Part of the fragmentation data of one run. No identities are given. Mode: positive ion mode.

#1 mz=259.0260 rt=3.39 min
#mass/charge	RA (%)
103.0757	9.2
116.9887	11.7
121.0357	15.9
131.0054	13.4
131.9714	13.4
149.0140	41.0
150.0099	10.0
157.0254	12.5
167.0237	12.5
168.0265	10.9
182.9727	12.1
184.9879	23.0
186.0144	10.0
216.9957	13.0
221.1472	27.2
223.0482	100.0
234.9987	9.6
245.0453	11.7

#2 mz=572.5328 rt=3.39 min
#mass/charge	RA (%)
130.9990	5.3
188.9865	5.5
236.9603	6.4
244.1234	6.6
279.0863	6.0
321.9278	6.8
331.2140	6.0
331.2763	8.6
337.2085	6.0
337.9596	6.0
451.9963	10.5
498.4907	5.7
526.0342	7.8
526.5050	100.0
527.0059	13.3
527.5013	8.0
535.4985	6.6
565.9645	9.0

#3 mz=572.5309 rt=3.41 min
#mass/charge	RA (%)
86.0607	3.9
130.9991	6.6
149.0157	5.4
149.9726	3.2
321.9286	4.6
329.0849	3.3
337.1534	3.3
348.9625	3.5
385.0648	4.6
442.4949	4.0
511.1009	3.7
526.4542	5.5
526.5063	100.0
526.9469	4.7
527.0147	31.6
531.5081	5.2
535.5027	4.5
547.0232	7.9

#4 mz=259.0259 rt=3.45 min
#mass/charge	RA (%)
126.0316	10.9
131.0016	34.7
149.0086	19.7
166.9778	23.4
168.9767	29.3
184.9873	26.8
186.1206	15.1
186.9862	31.0
191.0393	11.7
195.0303	12.5
200.0220	14.6
201.0229	11.7
205.1456	11.7
212.1505	11.7
223.0513	100.0
224.0316	13.4
224.0493	18.4
259.0275	66.1

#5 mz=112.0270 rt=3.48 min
#mass/charge	RA (%)
75.0070	22.1
81.0062	9.8
84.0126	41.7
88.0031	13.0
88.0215	13.3
90.0147	11.9
93.0186	31.2
99.0157	11.9
106.0122	13.0
112.0273	100.0

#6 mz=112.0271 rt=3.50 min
#mass/charge	RA (%)
75.0078	20.0
78.9972	8.4
86.9700	3.5
88.0033	8.4
88.0174	15.8
90.0133	21.0
93.0201	70.3
97.0086	11.3
99.0202	20.3
106.0162	6.8
107.0147	8.1
112.0273	100.0

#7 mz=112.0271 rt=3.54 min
#mass/charge	RA (%)
78.9998	25.7
80.9951	6.8
82.9794	7.1
84.0128	20.1
88.0193	10.1
92.9962	9.1
93.0184	44.5
99.0206	34.1
112.0276	100.0

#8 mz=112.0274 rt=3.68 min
#mass/charge	RA (%)
75.0045	4.4
84.0144	5.3
88.0007	4.1
88.0222	4.1
93.0191	21.9
93.1182	2.4
98.0171	4.6
98.9954	4.9
100.0123	5.6
100.9415	3.4
106.0150	6.8
112.0272	100.0

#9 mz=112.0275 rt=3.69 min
#mass/charge	RA (%)
84.0164	5.8
90.0155	11.9
93.0178	12.4
97.0172	4.2
98.0150	3.4
99.0197	10.6
100.0111	2.5
112.0274	100.0

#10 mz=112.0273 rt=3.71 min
#mass/charge	RA (%)
88.0201	6.3
89.9996	5.3
93.0180	31.2
97.0089	4.3
99.0177	6.1
100.0118	9.3
100.9399	4.9
101.0034	3.7
102.0236	3.2
103.0205	3.8
112.0267	100.0

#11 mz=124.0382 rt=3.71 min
#mass/charge	RA (%)
90.9434	3.6
107.0566	2.4
113.9610	9.1
124.0370	100.0

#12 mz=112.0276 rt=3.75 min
#mass/charge	RA (%)
75.0080	6.0
81.0080	4.4
82.9810	7.7
84.0119	5.3
89.0234	5.2
90.0141	3.7
90.9465	4.2
93.0205	36.3
97.0215	12.9
99.0190	10.2
102.9532	4.8
106.0282	5.5
112.0275	100.0

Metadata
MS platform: maXis
Run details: run type: blank; method: reverse phase C18, ESI positive, maXis Impact HD
Study: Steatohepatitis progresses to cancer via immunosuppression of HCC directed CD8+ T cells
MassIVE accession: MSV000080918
